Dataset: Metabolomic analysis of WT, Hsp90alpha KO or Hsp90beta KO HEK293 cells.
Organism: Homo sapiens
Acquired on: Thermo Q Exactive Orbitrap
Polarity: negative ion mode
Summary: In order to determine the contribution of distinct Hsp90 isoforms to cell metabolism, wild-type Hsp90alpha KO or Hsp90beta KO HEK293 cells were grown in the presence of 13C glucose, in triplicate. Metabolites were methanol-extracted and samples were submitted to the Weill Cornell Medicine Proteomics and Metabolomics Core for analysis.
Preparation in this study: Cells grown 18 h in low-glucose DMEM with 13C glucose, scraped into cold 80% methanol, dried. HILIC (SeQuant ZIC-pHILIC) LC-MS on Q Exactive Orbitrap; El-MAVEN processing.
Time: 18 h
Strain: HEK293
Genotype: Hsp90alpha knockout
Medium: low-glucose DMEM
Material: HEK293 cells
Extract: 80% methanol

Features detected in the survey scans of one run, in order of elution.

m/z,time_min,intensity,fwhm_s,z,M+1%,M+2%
242.176,2.88,6.3e4,7,-,-,-
198.892,2.88,5.5e4,171,-,-,-
303.104,2.88,3.7e4,13,-,-,-
241.073,2.90,2.9e5,21,1,10,-
243.171,2.90,4.3e4,8,-,-,-
188.039,2.95,3.6e4,17,-,-,-
156.965,2.97,8.4e4,222,-,-,-
200.889,2.97,3.4e4,175,-,-,-
158.962,3.10,3.4e4,211,-,-,-
356.104,3.14,3.8e5,36,1,15,-
361.120,3.14,9.5e4,33,1,27,-
165.979,3.14,6.1e4,21,-,-,-
334.056,3.14,5.1e4,36,-,-,-
129.020,3.17,2.1e5,20,-,-,-
337.076,3.17,3.5e4,34,-,-,-
129.050,3.19,6.4e4,14,-,-,-
332.059,3.25,1.5e5,33,-,-,-
296.082,3.25,1.1e5,34,-,-,-
293.062,3.25,3.7e4,32,-,-,-
129.051,3.28,1.2e5,12,-,-,-
135.051,3.28,3.6e4,72,-,-,-
281.101,3.30,4.4e4,18,-,-,-
342.088,3.30,4.3e4,36,-,-,-
169.048,3.32,1.4e5,36,-,-,-
189.011,3.32,5.4e4,29,-,-,-
213.038,3.32,4.4e4,36,-,-,-
140.397,3.32,3.4e4,30,-,-,-
187.014,3.34,1.5e5,46,-,-,-
287.045,3.34,3.4e4,34,-,-,-
208.996,3.34,3.3e4,34,-,-,-
293.055,3.36,2.8e5,24,1,13,-
211.059,3.36,2.2e5,34,-,-,-
233.041,3.36,9.5e4,42,-,-,-
257.078,3.36,4.9e4,20,-,-,-
320.074,3.36,4.7e4,20,-,-,-
317.099,3.39,2.0e5,25,1,13,-
129.051,3.41,1.2e5,15,-,-,-
303.083,3.41,3.8e4,25,-,-,-
295.052,3.45,8.2e4,26,-,-,-
129.063,3.45,5.0e4,28,-,-,-
125.036,3.50,3.9e5,25,1,8,-
165.078,3.50,2.0e5,21,-,-,-
149.061,3.50,6.8e4,48,-,-,-
146.966,3.56,2.4e5,197,-,-,-
129.020,3.65,2.1e5,15,-,-,-
119.030,3.69,3.7e4,55,-,-,-
119.031,3.72,3.6e4,14,-,-,-
119.947,3.74,2.6e5,213,-,-,-
121.944,3.74,5.5e4,205,-,-,-
173.118,3.78,8.2e4,64,-,-,-
158.910,3.78,7.3e4,5,-,-,-
202.109,3.82,3.1e5,34,-,-,-
236.093,3.82,1.1e5,27,-,-,-
204.043,3.85,4.5e5,19,-,-,-
205.119,3.85,7.3e4,32,-,-,-
226.025,3.87,6.9e4,15,-,-,-
150.056,3.89,2.9e5,21,-,-,-
206.040,3.89,1.4e5,17,-,-,-
250.070,3.89,7.0e4,17,-,-,-
205.046,3.91,3.7e4,19,-,-,-
168.059,3.91,3.4e4,17,-,-,-
207.044,3.93,5.7e4,27,-,-,-
129.061,3.97,5.4e4,25,-,-,-
165.056,4.02,4.8e4,35,-,-,-
129.051,4.04,4.4e4,13,-,-,-
353.049,4.15,9.6e4,23,-,-,-
129.052,4.17,3.3e4,12,-,-,-
304.177,4.19,5.5e4,34,-,-,-
172.999,4.19,5.3e4,21,-,-,-
219.025,4.19,3.4e4,21,-,-,-
166.051,4.21,2.8e5,20,1,10,-
172.098,4.21,6.3e4,69,-,-,-
200.166,4.21,5.2e4,34,-,-,-
197.043,4.23,9.6e4,21,-,-,-
244.155,4.23,4.1e4,33,-,-,-
138.056,4.28,6.5e4,55,-,-,-
168.979,4.34,4.9e4,14,-,-,-
129.061,4.41,4.2e4,16,-,-,-
119.039,4.41,4.1e4,140,-,-,-
281.089,4.43,6.1e4,18,-,-,-
101.061,4.52,3.4e5,63,1,6,-
192.067,4.54,1.0e5,30,-,-,-
119.030,4.56,3.8e4,76,-,-,-
220.065,4.58,1.1e5,24,-,-,-
129.061,4.63,3.8e4,24,-,-,-
241.119,4.67,5.6e4,25,-,-,-
155.002,4.72,2.1e5,127,-,-,-
173.002,4.76,4.3e4,17,-,-,-
158.119,4.85,7.2e4,30,-,-,-
246.171,4.85,3.6e4,26,-,-,-
155.002,4.87,2.1e5,24,-,-,-
186.150,4.87,7.0e4,23,-,-,-
290.161,4.87,6.3e4,27,-,-,-
87.045,4.89,2.3e5,39,-,-,-
89.052,4.89,3.8e4,22,-,-,-
119.031,4.89,3.5e4,39,-,-,-
188.093,4.91,2.7e5,22,1,9,-
249.063,4.91,5.0e4,27,-,-,-
191.103,4.91,4.9e4,22,-,-,-
194.057,4.91,3.3e4,58,-,-,-
148.044,4.93,5.3e4,30,-,-,-
230.140,4.93,3.9e4,26,-,-,-
272.057,4.95,7.2e4,21,-,-,-
212.036,4.95,6.0e4,21,-,-,-
248.013,4.98,1.6e5,21,-,-,-
275.032,4.98,6.5e4,25,-,-,-
250.010,4.98,5.3e4,24,-,-,-
294.039,4.98,3.3e4,25,-,-,-
178.051,5.02,2.2e5,21,-,-,-
117.056,5.06,3.8e5,57,-,-,-
180.926,5.31,4.0e4,212,-,-,-
222.937,5.33,8.2e4,206,-,-,-
257.078,5.37,2.4e5,18,1,11,-
293.055,5.37,4.4e4,17,-,-,-
150.948,5.37,3.8e4,80,-,-,-
286.974,5.37,3.3e4,38,-,-,-
258.984,5.39,3.6e4,34,-,-,-
119.031,5.44,4.1e4,40,-,-,-
178.978,5.44,3.5e4,225,-,-,-
113.049,5.46,3.7e4,14,-,-,-
329.099,5.48,4.4e4,17,-,-,-
305.055,5.52,4.9e4,19,-,-,-
231.135,5.52,3.6e4,19,-,-,-
146.028,5.54,4.9e4,15,-,-,-
164.058,5.54,3.7e4,27,-,-,-
176.039,5.57,1.4e5,19,-,-,-
227.087,5.57,1.2e5,15,-,-,-
265.094,5.61,1.7e5,16,-,-,-
195.114,5.61,3.5e4,16,-,-,-
310.059,5.65,3.4e4,20,-,-,-
360.128,5.67,3.5e4,20,-,-,-
155.033,5.69,2.4e5,19,-,-,-
147.066,5.69,1.2e5,15,-,-,-
134.074,5.69,7.0e4,20,-,-,-
142.996,5.69,5.9e4,42,-,-,-
336.083,5.69,3.3e4,21,-,-,-
158.119,5.71,3.6e5,18,1,9,-
172.134,5.71,2.9e5,18,1,10,-
358.148,5.71,2.2e5,20,1,15,-
232.155,5.71,1.5e5,16,-,-,-
206.049,5.71,9.4e4,15,-,-,-
334.104,5.71,8.5e4,19,-,-,-
252.101,5.71,4.8e4,16,-,-,-
344.133,5.71,4.5e4,14,-,-,-
276.145,5.73,3.2e5,16,1,14,-
209.059,5.73,2.7e5,15,-,-,-
216.124,5.73,2.1e5,18,1,14,-
202.109,5.73,1.9e5,18,1,12,-
298.127,5.73,4.1e4,16,-,-,-
231.019,5.73,3.9e4,18,-,-,-
279.039,5.73,3.9e4,18,-,-,-
284.111,5.73,3.7e4,18,-,-,-
243.062,5.75,5.6e4,16,-,-,-
130.988,5.75,5.1e4,20,-,-,-
248.079,5.75,3.8e4,15,-,-,-
119.031,5.80,4.5e4,45,-,-,-
180.034,5.80,3.6e4,10,-,-,-
187.109,5.82,6.5e4,18,-,-,-
284.055,5.82,4.8e4,19,-,-,-
144.103,5.84,1.0e5,23,-,-,-
135.012,5.84,5.0e4,15,-,-,-
242.080,5.86,3.4e4,106,-,-,-
195.087,5.88,1.8e5,15,-,-,-
151.061,5.90,2.3e5,19,-,-,-
291.083,5.90,5.6e4,17,-,-,-
409.084,5.92,6.3e4,14,-,-,-
308.074,5.94,1.6e5,15,1,12,-
327.081,5.94,1.2e5,14,-,-,-
177.023,5.94,4.5e4,13,-,-,-
385.040,5.94,3.9e4,14,-,-,-
154.071,5.94,3.8e4,21,-,-,-
161.082,5.99,4.1e4,13,-,-,-
227.087,6.01,1.5e5,16,-,-,-
167.066,6.03,6.9e4,16,-,-,-
192.959,6.05,1.3e5,97,-,-,-
135.031,6.07,9.9e4,17,-,-,-
217.119,6.07,5.8e4,16,-,-,-
256.996,6.10,7.7e4,35,-,-,-
194.956,6.12,4.4e4,42,-,-,-
134.895,6.14,6.5e4,30,-,-,-
365.032,6.16,6.0e4,32,-,-,-
345.016,6.16,3.3e4,31,-,-,-
299.006,6.18,2.7e5,36,1,11,-
283.029,6.18,1.4e5,39,-,-,-
246.981,6.18,1.3e5,40,-,-,-
143.991,6.18,1.3e5,41,-,-,-
202.987,6.18,1.1e5,113,-,-,-
118.970,6.18,1.1e5,140,-,-,-
381.009,6.18,1.0e5,34,-,-,-
274.962,6.18,9.2e4,37,-,-,-
305.023,6.18,7.3e4,36,-,-,-
338.999,6.18,5.2e4,30,-,-,-
219.977,6.18,3.8e4,42,-,-,-
280.978,6.18,3.8e4,40,-,-,-
116.973,6.20,3.4e5,250,-,-,-
99.006,6.20,2.3e5,110,-,-,-
204.971,6.20,1.1e5,37,-,-,-
468.199,6.20,7.4e4,18,-,-,-
463.012,6.20,4.4e4,27,-,-,-
286.974,6.20,4.1e4,34,-,-,-
174.992,6.23,2.1e5,84,-,-,-
132.982,6.23,6.7e4,85,-,-,-
176.072,6.23,5.1e4,17,-,-,-
356.965,6.23,5.1e4,34,-,-,-
328.984,6.23,4.8e4,31,-,-,-
258.984,6.23,3.8e4,34,-,-,-
263.012,6.25,7.4e4,35,-,-,-
187.010,6.25,5.6e4,85,-,-,-
284.991,6.25,3.9e4,71,-,-,-
127.001,6.27,3.4e5,195,-,-,-
181.009,6.27,2.7e5,133,-,-,-
176.981,6.27,6.2e4,40,-,-,-
198.976,6.27,5.0e4,40,-,-,-
226.083,6.27,4.5e4,18,-,-,-
146.966,6.29,1.7e5,41,-,-,-
352.105,6.29,4.5e4,62,-,-,-
155.002,6.31,2.1e5,73,-,-,-
119.031,6.38,4.2e4,17,-,-,-
299.029,6.38,3.5e4,10,-,-,-
162.023,6.40,4.1e5,15,1,8,16
117.066,6.40,1.7e5,14,-,-,-
259.113,6.40,1.0e5,14,-,-,-
187.109,6.40,1.0e5,15,-,-,-
253.002,6.40,8.6e4,11,-,-,-
161.056,6.40,6.7e4,15,-,-,-
274.037,6.40,4.0e4,15,-,-,-
404.064,6.42,1.2e5,19,-,-,-
277.047,6.42,1.0e5,15,-,-,-
217.025,6.42,5.5e4,15,-,-,-
240.496,6.42,3.5e4,11,-,-,-
388.086,6.44,7.5e4,20,-,-,-
280.021,6.44,5.6e4,13,-,-,-
352.039,6.44,4.8e4,15,-,-,-
211.061,6.44,4.3e4,100,-,-,-
486.067,6.44,3.8e4,11,-,-,-
164.055,6.44,3.5e4,11,-,-,-
249.992,6.44,3.3e4,13,-,-,-
103.040,6.46,4.6e5,9,-,-,-
304.033,6.46,8.3e4,15,-,-,-
298.016,6.46,7.3e4,17,-,-,-
253.093,6.46,6.0e4,19,-,-,-
410.081,6.46,5.8e4,16,-,-,-
133.052,6.46,5.4e4,61,-,-,-
190.054,6.46,4.1e4,9,-,-,-
248.054,6.48,1.6e5,17,-,-,-
306.083,6.48,1.6e5,17,-,-,-
232.059,6.48,1.3e5,15,-,-,-
249.049,6.48,1.1e5,18,-,-,-
260.060,6.48,5.0e4,16,-,-,-
382.105,6.48,4.8e4,11,-,-,-
391.125,6.48,4.6e4,10,-,-,-
119.039,6.48,4.4e4,125,-,-,-
145.268,6.48,4.4e4,9,-,-,-
272.125,6.48,3.8e4,11,-,-,-
222.030,6.50,4.2e5,15,1,10,31
179.035,6.50,1.9e5,22,-,-,-
286.067,6.50,1.4e5,16,-,-,-
280.050,6.50,8.3e4,15,-,-,-
329.151,6.50,7.3e4,7,-,-,-
368.070,6.50,5.2e4,16,-,-,-
200.048,6.50,5.1e4,13,-,-,-
409.091,6.50,4.3e4,10,-,-,-
538.193,6.50,4.3e4,6,-,-,-
614.184,6.50,4.0e4,9,-,-,-
485.077,6.50,3.8e4,11,-,-,-
204.064,6.52,3.8e5,15,1,11,-
322.061,6.52,3.2e5,16,1,18,-
328.078,6.52,2.6e5,17,1,13,-
165.069,6.52,1.9e5,15,-,-,-
433.136,6.52,1.4e5,11,1,23,-
427.118,6.52,1.1e5,12,-,-,-
262.049,6.52,9.8e4,16,-,-,-
509.122,6.52,9.1e4,12,-,-,-
411.141,6.52,8.7e4,11,1,35,-
145.271,6.52,5.7e4,6,-,-,-
284.030,6.52,5.1e4,13,-,-,-
227.080,6.52,4.9e4,15,-,-,-
367.106,6.52,4.1e4,9,-,-,-
262.023,6.52,4.1e4,10,-,-,-
164.066,6.54,3.0e5,12,-,-,-
164.016,6.54,7.1e4,13,-,-,-
380.019,6.54,4.6e4,19,-,-,-
591.127,6.54,3.4e4,12,-,-,-
255.098,6.54,3.3e4,13,-,-,-
252.088,6.58,1.4e5,13,-,-,-
213.346,6.58,5.5e4,6,-,-,-
201.088,6.60,1.9e5,16,-,-,-
449.190,6.60,4.4e4,11,-,-,-
189.031,6.60,3.7e4,279,-,-,-
217.108,6.60,3.6e4,15,-,-,-
213.077,6.60,3.6e4,7,-,-,-
204.098,6.60,3.5e4,6,-,-,-
274.070,6.62,7.6e4,11,-,-,-
146.082,6.62,5.8e4,11,-,-,-
277.080,6.62,3.7e4,11,-,-,-
169.012,6.64,1.8e5,17,-,-,-
130.051,6.64,1.5e5,11,-,-,-
190.994,6.64,5.2e4,7,-,-,-
177.031,6.64,3.3e4,17,-,-,-
172.022,6.66,8.4e4,16,-,-,-
434.214,6.66,6.1e4,16,-,-,-
146.028,6.66,5.9e4,12,-,-,-
244.998,6.66,5.7e4,11,-,-,-
393.134,6.66,4.8e4,14,-,-,-
475.137,6.66,4.3e4,7,-,-,-
377.156,6.68,4.9e4,8,-,-,-
176.039,6.68,4.5e4,27,-,-,-
243.095,6.68,4.5e4,5,-,-,-
134.074,6.68,3.6e4,11,-,-,-
239.067,6.68,3.5e4,104,-,-,-
202.109,6.70,1.2e5,13,-,-,-
262.129,6.70,7.8e4,16,-,-,-
110.976,6.70,6.6e4,13,-,-,-
415.206,6.70,5.1e4,8,-,-,-
193.096,6.70,4.9e4,11,-,-,-
135.066,6.70,4.9e4,12,-,-,-
334.086,6.70,4.7e4,29,-,-,-
130.081,6.72,2.3e5,13,-,-,-
158.119,6.72,2.2e5,14,-,-,-
130.079,6.72,1.9e5,7,-,-,-
317.148,6.72,1.8e5,14,1,19,-
344.133,6.72,8.3e4,16,-,-,-
226.075,6.72,7.7e4,12,-,-,-
130.098,6.72,7.4e4,7,-,-,-
130.109,6.72,4.9e4,11,-,-,-
229.192,6.72,4.2e4,7,-,-,-
299.138,6.72,4.1e4,6,-,-,-
325.107,6.72,3.7e4,6,-,-,-
215.994,6.72,3.4e4,10,-,-,-
283.164,6.74,4.3e5,10,1,18,-
130.081,6.74,3.5e5,16,1,12,-
170.080,6.74,2.1e5,16,-,-,-
188.046,6.74,1.9e5,13,-,-,-
130.126,6.74,1.7e5,12,-,-,-
365.167,6.74,8.8e4,12,-,-,-
343.172,6.74,8.5e4,11,-,-,-
228.064,6.74,7.7e4,17,-,-,-
441.153,6.74,7.2e4,12,-,-,-
202.072,6.74,6.6e4,17,-,-,-
218.140,6.74,4.8e4,10,-,-,-
333.203,6.74,4.7e4,7,-,-,-
261.182,6.74,4.7e4,7,-,-,-
359.150,6.76,1.1e5,11,-,-,-
189.034,6.76,1.0e5,10,-,-,-
163.072,6.76,9.3e4,10,-,-,-
214.070,6.76,8.4e4,14,-,-,-
190.043,6.76,6.7e4,10,-,-,-
285.089,6.76,5.5e4,6,-,-,-
399.151,6.76,5.2e4,14,-,-,-
134.036,6.76,4.3e4,13,-,-,-
273.182,6.76,4.0e4,11,-,-,-
160.061,6.78,3.5e5,12,1,6,-
131.093,6.78,1.7e5,13,-,-,-
215.065,6.78,5.6e4,11,-,-,-
185.057,6.78,5.3e4,8,-,-,-
133.095,6.78,4.6e4,14,-,-,-
225.098,6.78,4.2e4,7,-,-,-
273.101,6.78,3.7e4,8,-,-,-
252.083,6.80,8.4e4,12,-,-,-
180.034,6.80,8.4e4,11,-,-,-
130.071,6.80,6.0e4,12,-,-,-
153.994,6.80,4.3e4,10,-,-,-
145.014,6.80,3.4e4,7,-,-,-
214.016,6.82,1.9e5,11,-,-,-
183.044,6.82,1.9e5,12,-,-,-
184.098,6.82,1.5e5,11,-,-,-
173.093,6.82,6.5e4,10,-,-,-
290.002,6.82,5.0e4,11,-,-,-
264.032,6.82,4.6e4,14,-,-,-
201.053,6.82,4.4e4,10,-,-,-
169.051,6.82,3.7e4,110,-,-,-
346.035,6.82,3.6e4,17,-,-,-
452.082,6.82,3.5e4,7,-,-,-
296.018,6.82,3.4e4,6,-,-,-
130.051,6.84,2.0e5,13,-,-,-
222.097,6.84,4.5e4,12,-,-,-
189.971,6.84,4.4e4,11,-,-,-
142.996,6.84,4.1e4,6,-,-,-
221.025,6.84,3.7e4,60,-,-,-
165.041,6.84,3.5e4,5,-,-,-
247.166,6.86,1.2e5,18,-,-,-
305.023,6.86,4.7e4,13,-,-,-
119.031,6.86,4.0e4,10,-,-,-
80.975,6.86,3.4e4,18,-,-,-
190.051,6.88,7.0e4,17,-,-,-
158.910,6.88,3.8e4,12,-,-,-
219.087,6.88,3.7e4,11,-,-,-
133.050,6.90,2.0e5,14,-,-,-
207.077,6.90,8.8e4,19,-,-,-
286.091,6.90,4.8e4,16,-,-,-
180.067,6.90,4.7e4,20,-,-,-
373.105,6.90,4.1e4,7,-,-,-
98.655,6.90,4.1e4,12,-,-,-
162.014,6.92,4.6e4,12,-,-,-
98.653,6.92,3.3e4,10,-,-,-
316.080,6.94,1.5e5,16,-,-,-
322.088,6.94,9.0e4,19,-,-,-
349.076,6.94,8.2e4,16,-,-,-
627.247,6.94,4.9e4,5,-,-,-
429.191,6.94,4.3e4,5,-,-,-
